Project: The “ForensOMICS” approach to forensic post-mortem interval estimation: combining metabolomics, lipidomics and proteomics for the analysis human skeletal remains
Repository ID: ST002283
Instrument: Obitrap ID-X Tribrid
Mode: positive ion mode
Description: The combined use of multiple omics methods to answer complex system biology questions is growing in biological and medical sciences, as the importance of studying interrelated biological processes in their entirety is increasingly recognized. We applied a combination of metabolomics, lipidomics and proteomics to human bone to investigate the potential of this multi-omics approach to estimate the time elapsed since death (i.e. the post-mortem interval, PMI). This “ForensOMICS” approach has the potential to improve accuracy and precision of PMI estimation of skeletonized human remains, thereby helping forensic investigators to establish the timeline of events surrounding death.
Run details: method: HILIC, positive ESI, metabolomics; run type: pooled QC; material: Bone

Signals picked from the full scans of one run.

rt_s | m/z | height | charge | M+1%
102 | 802.623 | 1.5e5 | - | -
102 | 648.627 | 1.5e5 | - | -
102 | 686.482 | 1.4e5 | - | -
102 | 520.507 | 1.3e5 | - | -
102 | 347.315 | 2.9e5 | - | -
102 | 317.268 | 1.8e5 | - | -
103 | 556.404 | 2.7e5 | 2 | 54
103 | 209.153 | 2.2e5 | - | -
103 | 133.101 | 1.7e5 | - | -
103 | 323.211 | 1.3e5 | - | -
104 | 643.495 | 3.7e5 | - | -
104 | 354.336 | 3.5e5 | - | -
104 | 658.474 | 3.1e5 | 2 | 116
104 | 595.491 | 3.1e5 | - | -
104 | 548.908 | 2.9e5 | - | -
104 | 155.046 | 2.4e5 | - | -
104 | 680.986 | 2.3e5 | - | -
104 | 323.257 | 2.3e5 | - | -
104 | 622.442 | 2.2e5 | - | -
104 | 173.132 | 2.1e5 | - | -
104 | 645.513 | 1.8e5 | - | -
104 | 851.784 | 1.7e5 | - | -
104 | 198.185 | 1.6e5 | - | -
104 | 600.481 | 1.5e5 | - | -
104 | 352.320 | 3.3e5 | - | -
104 | 364.342 | 3.0e5 | - | -
104 | 340.284 | 2.6e5 | - | -
104 | 627.500 | 2.5e5 | - | -
104 | 555.439 | 1.6e5 | - | -
105 | 399.308 | 2.9e5 | - | -
105 | 578.416 | 2.8e5 | 2 | 56
105 | 570.482 | 1.7e5 | - | -
105 | 408.332 | 1.1e5 | - | -
105 | 542.404 | 8.6e4 | - | -
105 | 338.268 | 1.5e5 | - | -
105 | 189.112 | 1.2e5 | - | -
105 | 396.310 | 1.2e5 | - | -
106 | 305.268 | 3.4e5 | - | -
106 | 157.049 | 3.1e5 | - | -
106 | 353.279 | 2.4e5 | - | -
106 | 333.203 | 2.2e5 | - | -
106 | 329.004 | 2.1e5 | - | -
106 | 557.455 | 2.0e5 | - | -
106 | 370.295 | 1.7e5 | - | -
106 | 622.945 | 1.7e5 | - | -
106 | 688.985 | 1.6e5 | - | -
106 | 322.294 | 1.6e5 | - | -
106 | 594.478 | 1.4e5 | - | -
106 | 628.383 | 3.7e5 | - | -
106 | 666.469 | 3.6e5 | - | -
106 | 821.594 | 3.1e5 | - | -
106 | 644.456 | 3.0e5 | - | -
106 | 265.252 | 3.0e5 | - | -
106 | 429.318 | 2.9e5 | - | -
106 | 496.383 | 2.8e5 | - | -
106 | 584.435 | 2.7e5 | - | -
106 | 776.471 | 2.5e5 | - | -
106 | 151.096 | 2.4e5 | - | -
106 | 531.385 | 2.4e5 | - | -
106 | 747.026 | 2.2e5 | - | -
106 | 385.292 | 2.2e5 | - | -
106 | 820.497 | 2.2e5 | 1 | 68
106 | 600.430 | 2.2e5 | - | -
106 | 617.458 | 2.2e5 | - | -
106 | 452.358 | 2.1e5 | - | -
106 | 710.495 | 2.0e5 | - | -
106 | 584.357 | 1.8e5 | - | -
106 | 203.091 | 1.7e5 | - | -
106 | 547.434 | 1.6e5 | - | -
106 | 732.508 | 1.6e5 | - | -
106 | 298.273 | 1.5e5 | - | -
106 | 690.520 | 1.5e5 | - | -
106 | 865.526 | 1.4e5 | - | -
106 | 587.428 | 1.1e5 | - | -
106 | 514.373 | 1.1e5 | - | -
107 | 291.252 | 3.7e5 | - | -
107 | 908.549 | 3.2e5 | - | -
107 | 394.331 | 2.5e5 | - | -
107 | 725.013 | 2.3e5 | - | -
107 | 674.482 | 2.1e5 | - | -
107 | 611.485 | 2.1e5 | - | -
107 | 458.347 | 2.0e5 | - | -
107 | 171.101 | 1.7e5 | - | -
107 | 335.278 | 1.2e5 | - | -
107 | 197.116 | 1.1e5 | - | -
107 | 622.467 | 1.0e5 | - | -
107 | 606.471 | 9.5e4 | - | -
107 | 354.300 | 3.5e5 | - | -
107 | 702.498 | 3.2e5 | 2 | 84
107 | 628.461 | 2.7e5 | - | -
107 | 488.358 | 2.6e5 | - | -
107 | 383.268 | 2.6e5 | - | -
107 | 368.316 | 2.4e5 | - | -
107 | 288.216 | 2.3e5 | - | -
107 | 284.188 | 1.8e5 | - | -
107 | 754.522 | 1.7e5 | - | -
107 | 768.537 | 1.6e5 | 2 | 95
107 | 314.268 | 1.5e5 | - | -
108 | 609.470 | 3.8e5 | 1 | 29
108 | 607.455 | 3.7e5 | 1 | 35
108 | 249.205 | 3.3e5 | - | -
108 | 746.524 | 3.3e5 | - | -
108 | 310.237 | 3.1e5 | - | -
108 | 502.373 | 2.8e5 | - | -
108 | 996.601 | 2.8e5 | - | -
108 | 864.524 | 2.6e5 | - | -
108 | 356.279 | 2.6e5 | - | -
108 | 321.241 | 2.5e5 | - | -
108 | 312.252 | 2.5e5 | - | -
108 | 442.316 | 2.4e5 | - | -
108 | 500.357 | 2.4e5 | - | -
108 | 329.247 | 2.4e5 | - | -
108 | 546.399 | 2.2e5 | - | -
108 | 605.439 | 2.1e5 | - | -
108 | 590.424 | 2.1e5 | - | -
108 | 672.488 | 1.9e5 | - | -
108 | 358.294 | 1.9e5 | - | -
108 | 346.258 | 1.9e5 | - | -
108 | 538.372 | 1.9e5 | - | -
108 | 710.996 | 1.7e5 | - | -
108 | 791.050 | 1.7e5 | - | -
108 | 267.194 | 1.4e5 | - | -
109 | 532.383 | 3.2e5 | - | -
109 | 952.576 | 2.7e5 | - | -
109 | 259.205 | 1.9e5 | - | -
109 | 733.011 | 1.2e5 | - | -
109 | 634.451 | 2.2e5 | - | -
109 | 327.231 | 2.0e5 | - | -
109 | 461.363 | 1.6e5 | - | -
110 | 412.305 | 3.5e5 | - | -
110 | 878.806 | 2.9e5 | - | -
110 | 551.344 | 2.7e5 | - | -
110 | 467.335 | 2.6e5 | - | -
110 | 362.253 | 2.6e5 | - | -
110 | 293.195 | 2.5e5 | - | -
110 | 573.357 | 2.2e5 | - | -
110 | 297.232 | 2.2e5 | - | -
110 | 105.415 | 2.1e5 | - | -
110 | 426.321 | 2.1e5 | - | -
110 | 327.215 | 2.1e5 | - | -
110 | 100.523 | 2.0e5 | - | -
110 | 100.521 | 1.9e5 | - | -
110 | 105.413 | 1.7e5 | - | -
110 | 115.198 | 1.6e5 | - | -
110 | 151.111 | 1.2e5 | - | -
110 | 576.409 | 3.6e5 | - | -
110 | 326.268 | 3.0e5 | - | -
110 | 414.321 | 2.9e5 | - | -
110 | 211.169 | 2.9e5 | - | -
110 | 722.503 | 2.5e5 | - | -
110 | 193.158 | 2.5e5 | - | -
110 | 428.300 | 2.2e5 | - | -
110 | 616.486 | 2.0e5 | - | -
110 | 366.300 | 2.0e5 | - | -
110 | 115.196 | 1.7e5 | - | -
110 | 363.253 | 1.7e5 | - | -
110 | 213.148 | 1.7e5 | - | -
110 | 304.190 | 1.5e5 | - | -
111 | 449.325 | 3.3e5 | - | -
111 | 621.436 | 1.7e5 | - | -
112 | 804.602 | 3.7e5 | - | -
112 | 272.221 | 3.1e5 | - | -
112 | 303.231 | 3.1e5 | - | -
112 | 269.210 | 2.9e5 | - | -
112 | 499.313 | 2.9e5 | - | -
112 | 568.346 | 2.8e5 | - | -
112 | 328.247 | 2.6e5 | - | -
112 | 286.237 | 2.5e5 | - | -
112 | 211.132 | 2.3e5 | - | -
112 | 110.305 | 2.2e5 | - | -
112 | 451.341 | 1.9e5 | - | -
112 | 102.298 | 1.7e5 | - | -
112 | 400.305 | 1.7e5 | - | -
112 | 110.306 | 1.6e5 | - | -
112 | 120.088 | 1.6e5 | - | -
112 | 102.300 | 1.5e5 | - | -
112 | 359.221 | 1.3e5 | - | -
112 | 110.416 | 1.2e5 | - | -
112 | 570.912 | 2.9e5 | - | -
112 | 345.243 | 2.0e5 | - | -
112 | 155.106 | 1.5e5 | - | -
113 | 497.378 | 3.6e5 | - | -
113 | 190.125 | 3.7e5 | - | -
113 | 477.357 | 3.0e5 | - | -
113 | 410.290 | 2.4e5 | - | -
113 | 461.348 | 2.3e5 | - | -
113 | 339.251 | 2.3e5 | - | -
113 | 398.289 | 2.2e5 | - | -
113 | 537.404 | 1.7e5 | - | -
114 | 329.231 | 3.4e5 | - | -
114 | 306.205 | 2.6e5 | - | -
114 | 629.455 | 3.6e5 | - | -
114 | 834.613 | 3.4e5 | - | -
114 | 332.279 | 2.9e5 | - | -
114 | 378.300 | 2.1e5 | - | -
114 | 484.361 | 2.1e5 | - | -
116 | 316.193 | 3.8e5 | - | -
116 | 509.697 | 3.6e5 | - | -
116 | 565.352 | 3.6e5 | 2 | 67
116 | 312.224 | 3.5e5 | - | -
116 | 543.897 | 3.5e5 | - | -
116 | 344.242 | 3.2e5 | - | -
116 | 354.263 | 3.0e5 | - | -
116 | 587.364 | 2.8e5 | - | -
116 | 292.190 | 2.8e5 | - | -
116 | 470.348 | 2.6e5 | - | -
116 | 630.460 | 2.5e5 | - | -
116 | 179.142 | 2.4e5 | - | -
116 | 651.477 | 2.4e5 | - | -
116 | 631.893 | 2.2e5 | - | -
116 | 340.247 | 2.2e5 | - | -
116 | 361.237 | 1.7e5 | - | -
116 | 675.474 | 2.0e5 | - | -
117 | 592.925 | 2.9e5 | - | -
117 | 877.532 | 2.1e5 | - | -
118 | 614.939 | 3.5e5 | - | -
118 | 565.911 | 2.4e5 | - | -
119 | 400.305 | 2.6e5 | - | -
119 | 251.200 | 2.6e5 | - | -
119 | 386.253 | 2.3e5 | - | -
119 | 762.047 | 3.6e5 | - | -
119 | 469.295 | 3.5e5 | 2 | 76
119 | 631.391 | 3.2e5 | - | -
119 | 428.315 | 3.1e5 | - | -
119 | 352.284 | 2.6e5 | - | -
119 | 316.247 | 2.1e5 | - | -
119 | 518.367 | 1.8e5 | - | -
119 | 349.198 | 1.7e5 | - | -
119 | 239.148 | 1.6e5 | - | -
120 | 653.963 | 3.4e5 | - | -
120 | 426.300 | 2.7e5 | - | -
120 | 261.220 | 2.1e5 | - | -
120 | 345.209 | 2.0e5 | - | -
120 | 227.163 | 1.9e5 | - | -
120 | 333.205 | 1.2e5 | - | -
121 | 717.006 | 3.7e5 | - | -
121 | 513.320 | 3.5e5 | 2 | 84
121 | 666.130 | 2.1e5 | - | -
121 | 783.555 | 2.0e5 | - | -
121 | 768.543 | 1.9e5 | - | -
121 | 372.238 | 1.9e5 | - | -
121 | 675.417 | 1.8e5 | - | -
121 | 442.336 | 1.1e5 | - | -
122 | 513.365 | 3.2e5 | 3 | 77
122 | 296.221 | 2.7e5 | - | -
122 | 702.990 | 2.3e5 | - | -
122 | 379.246 | 1.5e5 | - | -
122 | 675.976 | 3.2e5 | 2 | 63
122 | 653.404 | 2.5e5 | - | -
122 | 241.179 | 2.4e5 | - | -
122 | 274.200 | 1.5e5 | - | -
123 | 149.132 | 8.8e4 | - | -
123 | 342.263 | 1.8e5 | - | -
123 | 239.148 | 1.6e5 | - | -
123 | 504.021 | 1.4e5 | - | -
123 | 221.153 | 1.2e5 | - | -
123 | 223.168 | 9.5e4 | - | -
124 | 325.199 | 2.0e5 | - | -
124 | 684.414 | 3.0e5 | - | -
124 | 758.036 | 2.8e5 | - | -
124 | 332.330 | 2.6e5 | - | -
124 | 363.253 | 2.5e5 | - | -
124 | 257.174 | 2.3e5 | - | -
124 | 300.216 | 2.2e5 | - | -
124 | 736.024 | 1.9e5 | - | -
124 | 338.231 | 1.8e5 | - | -
124 | 239.163 | 1.7e5 | - | -
124 | 302.231 | 1.7e5 | - | -
124 | 453.368 | 1.6e5 | - | -
125 | 533.372 | 3.5e5 | - | -
125 | 587.077 | 2.6e5 | - | -
125 | 227.183 | 1.8e5 | - | -
126 | 602.089 | 2.0e5 | - | -
126 | 393.225 | 1.6e5 | - | -
126 | 763.526 | 3.5e5 | - | -
126 | 529.704 | 2.8e5 | 3 | 76
126 | 860.105 | 2.4e5 | - | -
126 | 378.321 | 1.7e5 | - | -
127 | 462.321 | 3.7e5 | - | -
127 | 261.220 | 3.6e5 | - | -
127 | 278.210 | 3.5e5 | - | -
127 | 623.385 | 2.9e5 | 2 | 80
127 | 193.143 | 2.8e5 | - | -
127 | 685.483 | 2.5e5 | - | -
127 | 728.440 | 2.0e5 | - | -
127 | 321.241 | 1.7e5 | - | -
127 | 237.169 | 1.7e5 | - | -
127 | 256.190 | 1.5e5 | - | -
127 | 100.180 | 1.2e5 | - | -
127 | 601.752 | 3.6e5 | - | -
127 | 216.159 | 3.3e5 | - | -
127 | 344.242 | 1.9e5 | - | -
128 | 644.456 | 3.0e5 | - | -
128 | 338.268 | 2.4e5 | - | -
128 | 513.888 | 2.3e5 | - | -
128 | 559.055 | 1.8e5 | - | -
128 | 268.190 | 1.1e5 | - | -
129 | 439.277 | 3.3e5 | - | -
129 | 345.227 | 3.0e5 | - | -
129 | 786.041 | 2.9e5 | - | -
129 | 336.252 | 2.9e5 | - | -
129 | 645.398 | 2.8e5 | - | -
129 | 370.258 | 2.7e5 | - | -
129 | 860.665 | 2.5e5 | - | -
129 | 667.412 | 2.4e5 | - | -
129 | 300.216 | 2.4e5 | - | -
129 | 359.222 | 2.2e5 | - | -
129 | 352.247 | 2.1e5 | - | -
129 | 663.502 | 2.0e5 | - | -
129 | 992.743 | 1.9e5 | - | -
129 | 123.116 | 1.6e5 | - | -
129 | 604.454 | 1.5e5 | - | -
129 | 640.476 | 1.2e5 | - | -
129 | 139.111 | 1.1e5 | - | -
129 | 208.132 | 3.6e5 | - | -
129 | 505.316 | 3.5e5 | 2 | 34
129 | 250.179 | 3.2e5 | - | -
129 | 688.481 | 3.1e5 | 2 | 81
129 | 710.997 | 3.0e5 | - | -
129 | 109.101 | 3.0e5 | - | -
129 | 377.230 | 3.0e5 | - | -
129 | 483.303 | 3.0e5 | 1 | 32
129 | 317.210 | 2.9e5 | - | -
129 | 433.280 | 2.9e5 | - | -
129 | 325.198 | 2.7e5 | - | -
129 | 329.231 | 2.5e5 | - | -
129 | 461.290 | 2.5e5 | 2 | 77
129 | 322.200 | 2.3e5 | - | -
129 | 396.235 | 2.2e5 | - | -
129 | 349.198 | 2.2e5 | - | -
129 | 211.132 | 2.2e5 | - | -
129 | 342.227 | 2.2e5 | - | -
129 | 379.248 | 2.2e5 | - | -
129 | 290.210 | 2.2e5 | - | -
129 | 285.205 | 2.1e5 | - | -
129 | 388.269 | 2.0e5 | - | -
129 | 374.290 | 1.9e5 | - | -
129 | 733.010 | 1.9e5 | - | -
129 | 333.205 | 1.8e5 | - | -
129 | 255.158 | 1.8e5 | - | -
129 | 314.240 | 1.8e5 | - | -
129 | 340.211 | 1.8e5 | - | -
129 | 361.237 | 1.7e5 | - | -
129 | 254.174 | 1.7e5 | - | -
129 | 376.305 | 1.7e5 | - | -
129 | 330.226 | 1.6e5 | - | -
129 | 284.221 | 1.6e5 | - | -
129 | 391.209 | 1.6e5 | - | -
129 | 350.231 | 1.5e5 | - | -
129 | 149.132 | 1.5e5 | - | -
129 | 365.194 | 1.4e5 | - | -
129 | 237.148 | 1.3e5 | - | -
129 | 170.117 | 1.3e5 | - | -
129 | 339.252 | 1.1e5 | - | -
130 | 302.231 | 2.9e5 | - | -
130 | 395.240 | 2.9e5 | - | -
130 | 696.481 | 2.6e5 | - | -
130 | 198.148 | 2.2e5 | - | -
130 | 235.168 | 1.9e5 | - | -
130 | 267.195 | 1.8e5 | - | -
130 | 303.216 | 1.7e5 | - | -
130 | 274.164 | 1.7e5 | - | -
130 | 214.143 | 1.7e5 | - | -
130 | 224.127 | 1.5e5 | - | -
130 | 407.203 | 1.5e5 | - | -
130 | 419.240 | 1.5e5 | - | -
130 | 421.255 | 1.3e5 | - | -
130 | 390.285 | 1.2e5 | - | -
130 | 877.801 | 7.1e4 | - | -
131 | 369.225 | 3.3e5 | - | -
131 | 202.143 | 1.8e5 | - | -
131 | 323.182 | 1.2e5 | - | -
131 | 278.174 | 1.1e5 | - | -
131 | 283.189 | 9.5e4 | - | -
131 | 251.184 | 7.9e4 | - | -
132 | 236.164 | 3.5e5 | - | -
132 | 144.982 | 3.3e5 | - | -
132 | 289.154 | 3.0e5 | - | -
132 | 672.129 | 2.8e5 | - | -
132 | 229.117 | 2.7e5 | - | -
132 | 527.328 | 2.6e5 | - | -
132 | 268.174 | 2.1e5 | - | -
132 | 258.169 | 2.0e5 | - | -
132 | 253.163 | 1.9e5 | - | -
132 | 657.788 | 1.8e5 | - | -
132 | 194.117 | 1.7e5 | - | -
132 | 363.202 | 1.7e5 | - | -
132 | 197.091 | 1.5e5 | - | -
132 | 549.341 | 1.5e5 | - | -
132 | 287.159 | 1.5e5 | - | -
132 | 368.424 | 1.3e5 | - | -
132 | 307.208 | 1.3e5 | - | -
132 | 187.107 | 1.3e5 | - | -
132 | 362.304 | 1.2e5 | - | -
132 | 172.133 | 1.2e5 | - | -
132 | 384.222 | 1.2e5 | - | -
132 | 152.070 | 1.1e5 | - | -
132 | 180.101 | 9.3e4 | - | -
132 | 195.112 | 8.8e4 | - | -
132 | 388.235 | 8.4e4 | - | -
